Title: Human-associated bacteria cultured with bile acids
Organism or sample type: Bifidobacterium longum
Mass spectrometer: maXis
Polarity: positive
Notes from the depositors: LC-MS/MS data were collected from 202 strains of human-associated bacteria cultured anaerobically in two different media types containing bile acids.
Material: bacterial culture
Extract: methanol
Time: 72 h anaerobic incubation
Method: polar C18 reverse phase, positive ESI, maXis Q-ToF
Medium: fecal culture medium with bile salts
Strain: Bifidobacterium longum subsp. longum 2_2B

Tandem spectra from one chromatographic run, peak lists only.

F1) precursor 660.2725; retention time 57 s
(85.0286 62) (97.0284 67) (112.0472 82) (115.0366 84) (171.0788 55) (195.0711 69) (200.1298 106) (218.1385 88) (228.1251 91) (246.1332 999) (247.1383 82) (248.1369 53) (264.1418 178) (332.1351 50) (360.1700 94) (378.1731 100) (396.1868 159) (523.0676 53) (596.2534 84) (601.1282 50) (642.2628 53) (660.2777 56)

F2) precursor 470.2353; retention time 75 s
(86.0605 999) (115.0429 703) (136.0598 424) (141.1013 628) (147.0816 596) (155.0795 650) (169.0955 424) (171.0794 328) (187.1024 746) (197.1013 435) (202.0219 526) (208.0658 414) (227.1116 376) (244.1266 370) (283.1414 376) (301.0818 322) (315.1678 462) (367.1674 532) (407.0363 451) (427.2390 328) (455.2416 698) (463.6840 322)

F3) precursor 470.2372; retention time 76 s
(86.0598 860) (90.0554 821) (127.0498 623) (136.0622 801) (152.0555 841) (169.0599 534) (197.0998 841) (199.1166 752) (214.1258 999) (232.1291 534) (244.1288 544) (288.0964 752) (293.1271 633) (298.1715 633) (310.1530 821) (311.1721 870) (315.1670 554) (364.1388 544) (367.0808 890) (397.7062 544) (406.1889 564) (455.2300 534)

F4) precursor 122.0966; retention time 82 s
(77.0385 374) (79.0532 481) (95.0489 129) (96.9942 41) (103.0543 409) (104.0628 87) (105.0430 129) (105.0691 999) (106.0711 68) (107.0766 62)

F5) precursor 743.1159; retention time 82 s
(105.0697 387) (122.1024 108) (123.0973 85) (136.0619 161) (199.0715 93) (227.1841 77) (275.0543 79) (333.1349 85) (353.1430 77) (454.2376 79) (473.2039 87) (475.1076 77) (510.2617 85) (516.0497 101) (526.7661 93) (547.3936 130) (621.9796 232) (622.0278 999) (623.0330 114) (659.0561 85) (686.4637 83) (741.1295 81)

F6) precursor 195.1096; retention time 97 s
(83.9300 79) (84.9572 64) (105.0706 89) (107.0506 460) (108.0556 170) (114.9424 75) (118.9434 72) (126.9870 68) (131.9208 77) (134.9027 64) (135.0445 999) (136.9324 241) (152.9030 83) (154.9447 100) (160.0977 106) (160.9134 107) (168.9291 136) (170.9221 75) (176.9476 87) (177.0969 83) (179.0146 124) (188.9219 102)

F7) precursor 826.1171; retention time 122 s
(146.0612 35) (159.0896 36) (188.0719 400) (189.0704 45) (205.0968 219) (206.0981 27) (280.1190 29) (281.1262 28) (477.9917 25) (540.0116 34) (612.8744 23) (621.9596 25) (622.0293 999) (623.0233 53) (624.0358 45) (669.0139 22)

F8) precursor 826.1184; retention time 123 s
(146.0593 52) (188.0713 386) (189.0751 30) (205.0974 137) (206.1082 30) (622.0270 999) (623.0312 177) (624.0328 31)

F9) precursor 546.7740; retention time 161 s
(84.0421 129) (86.0942 407) (129.0992 238) (136.0774 120) (146.0273 158) (183.1555 144) (184.0791 169) (184.1490 141) (187.0877 137) (188.0690 999) (188.1185 116) (205.0977 283) (211.1474 167) (217.1295 144) (229.1523 149) (237.1147 123) (244.1324 111) (247.1062 127) (434.2516 118) (450.7295 130) (493.3787 127) (529.2625 160)

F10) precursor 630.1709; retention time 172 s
(85.0281 221) (129.0557 199) (147.0687 89) (273.0128 58) (303.0865 999) (304.0899 280) (325.0674 250) (331.0638 124) (331.0993 363) (334.0815 73) (340.0719 93) (341.0388 107) (359.0510 69) (395.0708 74) (401.0744 89) (419.0661 69) (476.1174 388) (477.1176 156) (483.1088 117) (487.1188 63) (503.0924 69) (521.0910 76)

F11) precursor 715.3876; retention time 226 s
(190.0165 174) (199.1481 125) (199.1810 115) (209.1328 179) (243.1687 113) (281.0909 128) (335.2381 115) (337.1595 113) (337.2541 166) (338.2538 274) (355.2632 259) (404.8619 138) (463.2844 202) (499.3039 999) (500.3050 653) (517.3149 174) (518.3243 251) (519.3167 190) (521.2009 118) (577.2636 123) (593.8890 123) (678.8763 118)

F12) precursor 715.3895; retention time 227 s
(127.0406 54) (145.0467 28) (161.1278 27) (189.1632 27) (245.1485 25) (253.1567 25) (255.1728 25) (293.2314 33) (319.2414 67) (320.2449 68) (335.2393 77) (337.2548 204) (338.2578 70) (355.2659 204) (356.2639 26) (485.4433 23) (499.3051 999) (500.3076 460) (501.3100 77) (517.3149 321) (518.3154 66) (661.3576 24)

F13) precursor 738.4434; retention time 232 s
(86.0972 301) (162.1390 173) (231.1693 254) (324.1952 241) (333.1034 131) (356.2673 147) (357.2675 152) (374.2681 134) (375.2074 131) (380.2826 136) (386.1732 136) (441.3173 210) (442.3136 170) (499.3112 509) (500.3078 955) (501.3109 999) (503.3158 236) (517.3083 152) (518.3201 370) (519.3251 994) (520.3312 202) (623.3648 212)

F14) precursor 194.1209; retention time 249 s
(79.0456 78) (84.9569 57) (90.9000 27) (92.8985 51) (93.0713 67) (107.0323 70) (107.0497 315) (108.0526 40) (110.9434 67) (120.0464 50) (135.0442 999) (136.0454 177) (136.9382 59) (140.9262 45) (150.9429 70) (151.9838 27) (154.9405 73) (162.0550 86) (186.9303 55) (194.1174 45)

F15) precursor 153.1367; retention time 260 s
(90.9011 119) (92.0579 75) (92.8965 87) (111.0924 98) (113.9960 110) (118.9239 50) (125.1033 77) (131.9740 71) (137.1046 100) (150.9837 104) (153.1400 999)

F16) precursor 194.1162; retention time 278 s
(84.9612 107) (85.9424 80) (100.0189 98) (107.0490 772) (118.9194 66) (124.9929 86) (131.0603 127) (135.0440 999) (136.0468 168) (136.0918 94) (136.9299 166) (137.0526 63) (138.9645 102) (140.9711 76) (148.0037 72) (152.9440 86) (155.0407 88) (162.0738 88) (168.9489 88) (170.9491 107) (178.0842 63) (190.9557 94)

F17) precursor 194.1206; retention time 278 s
(84.9591 60) (98.9930 100) (102.9479 92) (107.0494 360) (107.0895 64) (112.9904 89) (118.9194 62) (131.9539 94) (133.9885 83) (135.0445 999) (136.0509 221) (137.0400 92) (141.0556 94) (146.0178 67) (146.0617 60) (158.0043 98) (167.0723 56) (172.9473 48) (176.0283 48) (188.9261 85) (190.9608 50)

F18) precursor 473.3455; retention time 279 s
(111.0952 40) (118.9844 40) (122.0255 42) (140.0680 56) (157.0775 44) (200.9683 38) (215.0643 42) (252.1453 56) (254.9421 44) (258.7565 39) (262.0424 41) (303.9891 66) (351.8359 55) (369.0158 44) (371.7990 37) (396.1183 37) (409.8349 38) (411.8036 45) (419.4487 57) (426.0776 42) (435.1678 45) (473.3461 999)

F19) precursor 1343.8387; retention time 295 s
(431.2776 459) (432.2803 101) (839.5641 999) (840.5687 476) (841.5714 146) (842.5734 28)

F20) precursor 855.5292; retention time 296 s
(201.0815 52) (241.0894 40) (355.2516 80) (429.2196 48) (430.2378 44) (431.2765 76) (432.2761 59) (447.2482 217) (448.2475 133) (448.3039 48) (449.2495 101) (451.2519 39) (465.2546 461) (466.2592 176) (483.2619 172) (532.3621 56) (651.8784 42) (669.1463 39) (680.5526 55) (759.9370 41) (828.0835 39) (855.5323 999)

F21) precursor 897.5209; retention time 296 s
(80.9464 41) (355.2664 134) (373.2740 42) (431.2760 220) (453.2603 138) (454.2587 29) (466.2390 32) (489.2355 999) (490.2393 152) (491.2340 264) (492.2432 65) (623.3467 27) (632.7917 27) (651.3742 42) (651.8854 37) (661.8516 27) (751.3194 32) (855.5298 64) (856.5358 32) (857.5494 57) (861.5425 32) (879.5633 28)

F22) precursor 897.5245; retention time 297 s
(80.9480 76) (82.9432 66) (319.2527 40) (334.1340 35) (355.2620 128) (373.2843 55) (374.2777 40) (431.2813 121) (432.2824 73) (447.2321 45) (453.2607 151) (465.2534 77) (466.2598 44) (489.2350 999) (489.3521 40) (490.2320 190) (491.2386 237) (492.2465 108) (671.8723 36) (750.6559 45) (856.5292 84) (858.5692 41)

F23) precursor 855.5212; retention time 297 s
(112.9936 74) (341.1664 55) (355.2714 102) (356.0700 74) (356.2718 62) (372.2660 64) (409.1662 60) (431.2704 172) (433.7909 58) (447.2441 306) (448.2424 208) (465.2557 693) (466.2571 158) (483.2559 129) (484.2709 128) (588.1568 54) (615.7267 81) (627.0628 79) (696.3016 76) (758.2474 64) (792.7253 56) (855.5319 999)

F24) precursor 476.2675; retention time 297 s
(101.9796 40) (136.9229 53) (173.1330 40) (222.1570 38) (227.1531 43) (245.1572 94) (247.1693 42) (261.1836 66) (352.1494 37) (355.2631 999) (356.2686 216) (357.2667 92) (373.2867 44) (379.0816 39) (411.6613 40) (429.2359 56) (432.2827 163) (447.2421 396) (448.2487 179) (462.8355 51) (465.2512 417) (466.2592 117)

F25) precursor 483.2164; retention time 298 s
(207.1021 121) (253.8519 92) (265.0063 82) (288.9613 82) (305.1040 84) (310.9612 82) (311.0206 102) (320.1113 87) (337.2572 108) (350.1656 84) (356.2687 120) (374.0629 84) (429.2421 208) (430.2361 87) (431.2806 116) (439.2472 120) (447.2381 464) (448.2421 108) (456.7472 154) (465.2532 999) (466.2483 263) (467.2556 84)

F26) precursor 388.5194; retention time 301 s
(107.0892 114) (109.0995 180) (133.1025 188) (145.1051 114) (147.1182 165) (153.0320 112) (159.1183 129) (163.1469 178) (199.1472 182) (209.1281 218) (211.0408 112) (213.1650 218) (230.1180 129) (233.1301 161) (241.1912 121) (261.1837 138) (273.1851 161) (300.8187 138) (337.2549 176) (355.2637 999) (356.2636 190) (371.2669 157)

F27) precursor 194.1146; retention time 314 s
(79.0524 74) (80.9464 71) (82.9298 81) (84.9596 182) (85.9451 81) (107.0500 790) (108.0508 101) (113.9408 110) (127.9109 81) (133.0480 83) (133.0672 74) (135.0441 999) (137.0732 92) (147.0303 99) (153.9252 78) (162.8980 113) (164.0713 143) (168.9538 115) (171.0138 117) (172.9517 67) (182.0377 69) (194.1176 140)

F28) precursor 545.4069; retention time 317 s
(126.0585 112) (131.9751 85) (151.0300 83) (175.0147 94) (232.9453 126) (310.0345 83) (313.7740 76) (328.9779 119) (354.7955 79) (358.9726 119) (360.7485 85) (367.0715 90) (399.3014 79) (401.3567 81) (409.8359 105) (415.2656 117) (437.9743 112) (447.2318 83) (447.7581 103) (543.1819 76) (543.3622 115) (545.4038 999)

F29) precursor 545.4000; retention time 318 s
(80.9491 97) (93.0717 107) (118.9611 111) (119.0027 95) (123.0392 97) (136.0068 93) (149.1174 93) (224.8759 119) (230.0567 109) (254.8750 85) (290.8978 141) (316.8755 87) (325.8956 101) (326.3414 119) (330.0123 85) (380.1677 91) (388.8506 99) (405.1671 91) (429.2412 93) (440.8529 91) (525.3234 91) (545.3979 999)

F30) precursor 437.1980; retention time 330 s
(123.0036 98) (127.0334 93) (154.9349 73) (191.0311 86) (203.0833 89) (214.8290 120) (222.9491 91) (229.0187 123) (269.8614 145) (276.3159 98) (278.7606 98) (288.3167 118) (296.8582 79) (298.0760 102) (301.1723 98) (311.1663 77) (341.8203 114) (357.8304 143) (363.0622 84) (371.2057 89) (386.7900 127) (437.1925 999)

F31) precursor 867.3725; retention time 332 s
(132.0971 32) (142.9446 29) (280.9781 28) (346.0208 28) (361.0322 33) (362.8850 26) (371.1939 26) (424.1664 28) (437.1924 51) (453.1692 999) (454.1682 331) (455.1648 159) (455.9911 26) (475.1161 24) (496.8167 54) (505.1128 26) (576.8367 32) (621.3448 24) (632.0751 33) (657.0120 34) (676.0319 25) (854.0170 26)

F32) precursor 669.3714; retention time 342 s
(137.0108 119) (206.9295 83) (256.8481 102) (264.2795 110) (293.8484 97) (325.2731 122) (376.0359 129) (388.8641 112) (406.1636 100) (443.7827 85) (447.8370 129) (464.9377 90) (471.1315 97) (474.1260 97) (487.0239 110) (487.1206 102) (487.3208 146) (501.4094 93) (573.4767 83) (576.1093 97) (616.1574 95) (669.3734 999)

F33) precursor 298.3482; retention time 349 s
(84.9581 26) (102.1299 59) (131.9737 37) (149.1322 26) (176.9402 31) (180.9308 44) (186.2231 472) (187.2229 117) (190.0284 28) (199.1478 33) (200.1574 46) (208.8790 28) (213.9338 46) (220.9022 43) (230.9034 31) (236.0014 29) (251.9158 30) (264.9828 33) (268.1325 46) (270.8293 25) (291.0924 39) (298.3492 999)

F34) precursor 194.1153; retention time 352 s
(84.9576 84) (85.9459 64) (101.9459 80) (104.9987 78) (105.0726 71) (107.0131 82) (107.0503 853) (107.9296 100) (108.0386 116) (111.9015 75) (123.0853 48) (131.9506 78) (132.9304 110) (134.9423 100) (135.0435 999) (136.0481 255) (161.0137 119) (188.9286 64) (189.9514 87) (194.1178 75)

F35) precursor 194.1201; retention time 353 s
(80.0493 43) (84.9348 35) (84.9582 128) (90.9040 46) (90.9490 37) (102.9488 37) (106.9878 26) (107.0488 999) (108.0515 27) (108.0782 46) (108.9026 34) (112.9706 40) (121.0303 52) (121.0465 55) (124.1146 55) (132.9025 48) (134.0506 48) (135.0440 918) (139.1100 63) (170.9073 57) (186.9337 85) (194.1187 38)

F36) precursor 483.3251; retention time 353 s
(104.1053 433) (145.1011 83) (148.9857 77) (184.0740 999) (185.0748 139) (203.0325 111) (232.1357 99) (241.0618 85) (244.0766 81) (291.7452 73) (292.8014 73) (305.1035 75) (329.0344 109) (339.8750 93) (343.1003 73) (368.1845 85) (382.0622 73) (402.0371 83) (437.2661 258) (440.9345 91) (442.1320 77) (481.2319 109)

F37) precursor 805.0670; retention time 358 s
(357.2796 77) (358.2827 21) (415.2823 999) (416.2857 207) (433.2932 164) (434.2955 35) (608.4193 52) (608.9221 46) (609.4238 22)

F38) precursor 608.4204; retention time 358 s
(135.1180 40) (175.1482 28) (215.1798 34) (221.1559 24) (229.1980 30) (247.1711 41) (339.2696 44) (340.2737 23) (357.2805 999) (358.2833 285) (359.2837 45) (403.2603 33) (412.2761 47) (413.2341 37) (421.2750 33) (431.2476 123) (432.2480 35) (449.2603 178) (450.2584 62) (467.2692 120) (468.2782 23) (608.4198 35)

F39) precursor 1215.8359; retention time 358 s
(431.2540 84) (437.2655 60) (449.2545 25) (627.4008 30) (821.5184 32) (823.5399 999) (824.5443 527) (825.5455 132) (826.5568 47) (827.5355 42) (829.5519 80) (830.5572 21)

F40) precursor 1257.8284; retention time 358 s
(357.2783 22) (473.2417 999) (474.2461 261) (475.2404 316) (476.2400 41) (829.5652 35) (830.5601 30) (865.5375 67) (866.5472 35)

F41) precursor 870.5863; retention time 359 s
(306.2802 96) (337.2751 888) (338.2766 372) (339.2806 88) (417.2593 72) (429.2110 93) (437.2596 93) (447.1716 161) (460.2926 343) (461.2833 198) (473.2393 187) (474.2513 118) (475.2390 278) (476.2304 177) (478.2915 999) (479.2984 504) (483.1975 67) (514.9088 86) (581.4326 94) (610.7798 69) (626.8867 75) (839.5153 81)

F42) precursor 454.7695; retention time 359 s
(123.0427 107) (177.1311 49) (178.9803 56) (185.1287 64) (205.1223 66) (206.0750 49) (259.2079 50) (327.0721 52) (337.2079 64) (340.2674 54) (357.2803 733) (358.2850 228) (372.6512 53) (386.1141 80) (396.8942 61) (415.2834 999) (416.2847 481) (417.2768 76) (431.2504 150) (433.2954 64) (438.2546 57) (449.2618 172)

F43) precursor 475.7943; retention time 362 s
(80.9468 272) (82.9432 320) (104.1083 614) (149.0366 290) (184.0727 597) (242.1060 268) (245.2292 333) (252.1403 246) (280.1469 999) (289.1499 891) (316.7783 281) (323.1500 294) (337.2775 545) (415.2761 614) (431.2523 709) (432.2494 324) (437.2553 389) (438.2609 350) (449.2686 917) (456.2131 303) (467.2755 346) (473.1957 575)

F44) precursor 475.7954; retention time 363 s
(80.9479 357) (104.1081 296) (140.0688 597) (166.9430 250) (173.1227 250) (199.0329 265) (243.1300 260) (250.1102 270) (272.0463 270) (280.1526 428) (306.2798 260) (335.2017 260) (337.2762 504) (376.4456 245) (413.2474 255) (415.2885 285) (431.2442 999) (433.2986 387) (449.2558 560) (450.2612 556) (467.2790 280) (473.2440 433)

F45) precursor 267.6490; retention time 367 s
(83.9290 297) (86.0951 316) (98.0965 272) (98.9840 247) (132.0471 316) (139.0294 348) (156.8935 468) (162.9469 266) (169.0318 240) (179.9963 360) (186.0774 348) (186.2245 999) (189.0231 259) (189.0576 316) (195.1249 259) (205.9025 253) (211.0791 341) (219.0947 221) (223.1333 297) (241.0895 278) (244.0707 253) (261.0311 234)

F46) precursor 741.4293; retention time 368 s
(100.9602 103) (108.0895 93) (157.0832 66) (220.9413 62) (331.8606 64) (367.1888 68) (370.9115 82) (390.0874 64) (396.1825 139) (416.1955 96) (443.0190 86) (449.2685 78) (474.2070 75) (483.0478 75) (517.1214 64) (575.3374 64) (588.1252 95) (629.0033 66) (669.5635 127) (737.4979 121) (738.5153 159) (741.4273 999)

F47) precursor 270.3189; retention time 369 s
(79.0519 63) (85.0996 57) (95.0854 61) (103.1345 66) (167.0501 65) (169.9458 52) (182.1054 57) (184.2010 57) (186.2241 342) (187.2299 185) (190.0063 45) (192.9283 48) (209.0525 62) (213.9392 37) (215.1451 61) (241.9828 44) (253.0783 50) (255.9016 63) (263.1012 81) (270.3166 999)

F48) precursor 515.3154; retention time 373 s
(86.0953 73) (104.1068 376) (146.9822 90) (164.9916 35) (313.2789 78) (314.2763 29) (459.2490 999) (460.2511 188)

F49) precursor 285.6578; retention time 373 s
(86.0938 716) (115.9619 565) (137.0000 471) (145.1044 905) (172.9499 773) (175.9174 810) (183.0527 433) (184.0713 867) (192.9561 565) (208.8793 735) (211.2081 641) (218.8719 867) (236.9868 773) (238.8904 547) (239.0424 999) (251.9129 622) (254.9937 810) (259.1419 999) (261.9017 716) (283.8810 867)

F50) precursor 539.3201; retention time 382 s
(80.9469 84) (86.0971 71) (155.0829 82) (158.9994 71) (177.0882 54) (216.8834 49) (248.1434 69) (268.1148 74) (297.0063 54) (340.2946 67) (340.3209 49) (355.0565 64) (357.1534 72) (369.2377 81) (370.0681 61) (417.3541 58) (424.2503 61) (471.1740 54) (519.2297 44) (520.4111 48) (537.2567 81) (539.3187 999)

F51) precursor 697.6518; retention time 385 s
(86.0960 89) (127.0579 98) (128.9499 103) (168.0651 103) (184.0746 205) (184.8928 132) (294.9460 96) (323.1483 87) (340.1606 94) (356.1814 82) (360.3215 999) (360.9821 73) (361.2654 137) (361.3253 335) (421.0387 96) (424.1985 73) (442.8803 105) (463.0076 119) (512.2104 80) (654.2864 121) (694.9443 128) (695.4656 80)

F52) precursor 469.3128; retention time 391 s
(85.1014 84) (130.0485 69) (145.0076 74) (152.9796 62) (186.0267 80) (213.0766 79) (219.0296 118) (274.0264 71) (311.2963 62) (315.2008 93) (330.3772 97) (364.2272 72) (375.1383 57) (376.2503 67) (400.1859 57) (410.2905 80) (411.0887 72) (413.8546 62) (449.8370 93) (467.2729 69) (467.3510 74) (469.3172 999)

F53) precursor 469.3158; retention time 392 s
(80.9481 105) (124.9377 108) (148.0329 87) (179.9759 92) (184.8839 97) (200.0440 110) (206.9156 87) (207.1322 97) (221.9793 105) (224.0788 95) (253.1149 102) (274.1785 90) (294.1569 102) (294.3237 95) (299.2684 90) (311.3055 113) (319.0287 192) (327.9891 90) (353.2018 102) (397.2610 197) (427.3134 120) (469.3099 999)

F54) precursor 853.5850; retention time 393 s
(95.0820 69) (115.9620 56) (158.9734 73) (184.0737 57) (302.8217 72) (321.0450 55) (323.1467 53) (361.0019 53) (371.1882 53) (440.2042 64) (519.3374 63) (602.1139 60) (644.9866 81) (670.5999 255) (671.6203 141) (673.6295 73) (679.9650 60) (683.3906 57) (793.4860 60) (794.6072 265) (795.6107 112) (853.5801 999)

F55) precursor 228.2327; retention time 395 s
(85.0995 88) (86.0585 117) (88.0746 156) (93.0682 88) (95.0864 190) (97.0653 120) (102.0923 181) (103.9334 120) (108.0778 120) (115.9650 85) (118.9693 98) (119.0608 85) (126.9692 147) (131.0594 95) (136.0706 107) (148.0936 105) (150.9629 149) (167.0221 137) (171.1147 90) (174.9898 137) (186.1001 90) (228.2344 999)

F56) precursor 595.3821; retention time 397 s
(128.9548 101) (146.0547 59) (147.1154 77) (184.8871 86) (213.0546 62) (270.9968 70) (299.0771 82) (311.2892 67) (324.1345 80) (327.2626 87) (341.2981 68) (375.2566 86) (379.0782 59) (418.9934 68) (427.0082 99) (431.2660 70) (455.7225 89) (457.7394 59) (469.2472 64) (470.2827 65) (593.4458 64) (595.3831 999)

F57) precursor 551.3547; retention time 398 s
(113.0976 112) (155.0139 107) (184.0724 319) (185.0370 62) (186.9080 72) (240.0276 60) (259.0363 80) (260.9358 100) (272.0815 120) (332.9066 102) (338.1301 57) (381.1920 67) (383.3259 162) (398.9772 65) (437.2091 102) (437.2659 110) (444.1736 77) (449.2314 110) (463.2561 87) (485.1063 72) (549.3330 80) (551.3550 999)

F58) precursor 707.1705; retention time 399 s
(80.9480 23) (86.0967 76) (90.9732 23) (104.1098 52) (124.9997 61) (173.0844 37) (184.0740 999) (185.0751 184) (186.0806 31) (200.9529 24) (203.1421 25) (223.0643 57) (296.9002 26) (345.2393 31) (389.1834 29) (392.3509 26) (403.2435 22) (429.3219 42) (430.3088 26) (458.1023 38) (663.9764 22) (707.1674 523)

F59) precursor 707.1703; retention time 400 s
(86.0967 82) (91.0570 15) (125.0014 29) (162.0124 18) (180.0768 15) (184.0742 636) (184.8760 22) (185.0751 70) (207.1294 20) (227.0415 16) (248.9409 17) (281.0539 27) (305.0126 15) (306.9362 18) (311.2830 18) (355.0741 28) (359.0624 17) (361.0380 21) (446.1364 37) (703.8851 20) (705.4279 25) (707.1678 999)

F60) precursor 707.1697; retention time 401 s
(117.0742 25) (125.9997 17) (137.1349 18) (149.0516 18) (184.0733 641) (184.8927 30) (185.0781 72) (186.0764 18) (196.9843 20) (226.0635 26) (257.2791 17) (274.2656 21) (299.0575 19) (300.0634 22) (330.8604 20) (356.0700 18) (360.0292 27) (414.7687 21) (455.3230 40) (457.3315 19) (494.0100 17) (707.1669 999)

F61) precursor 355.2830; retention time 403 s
(77.0043 49) (80.9471 53) (83.0848 129) (101.0434 141) (109.0646 86) (109.1028 50) (113.0952 56) (115.0586 80) (121.0999 61) (137.0952 62) (146.0227 65) (158.9771 53) (203.1471 49) (204.1932 69) (215.1809 61) (250.1939 57) (271.1158 52) (295.2674 52) (315.2804 50) (321.2652 50) (341.1443 54) (355.2795 999)

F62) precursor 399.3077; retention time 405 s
(113.0994 104) (115.9622 107) (158.9950 84) (177.0879 64) (181.0136 88) (184.0769 75) (189.0153 70) (189.1180 82) (195.0648 75) (196.0728 79) (202.9865 71) (213.0130 82) (264.2695 118) (265.2679 75) (266.9277 75) (273.0756 66) (288.1216 64) (305.1748 84) (329.8266 79) (346.0721 63) (380.3413 79) (399.3060 999)

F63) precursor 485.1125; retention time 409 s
(109.0994 67) (115.0727 67) (127.1531 86) (158.9660 46) (186.9937 54) (198.0899 55) (208.9219 52) (216.9281 46) (233.1773 70) (258.1506 58) (273.1711 50) (285.2471 46) (326.3027 46) (328.1874 68) (343.1283 48) (343.2234 48) (379.1211 49) (393.3016 64) (411.4960 59) (437.2607 121) (482.3050 50) (485.1152 999)
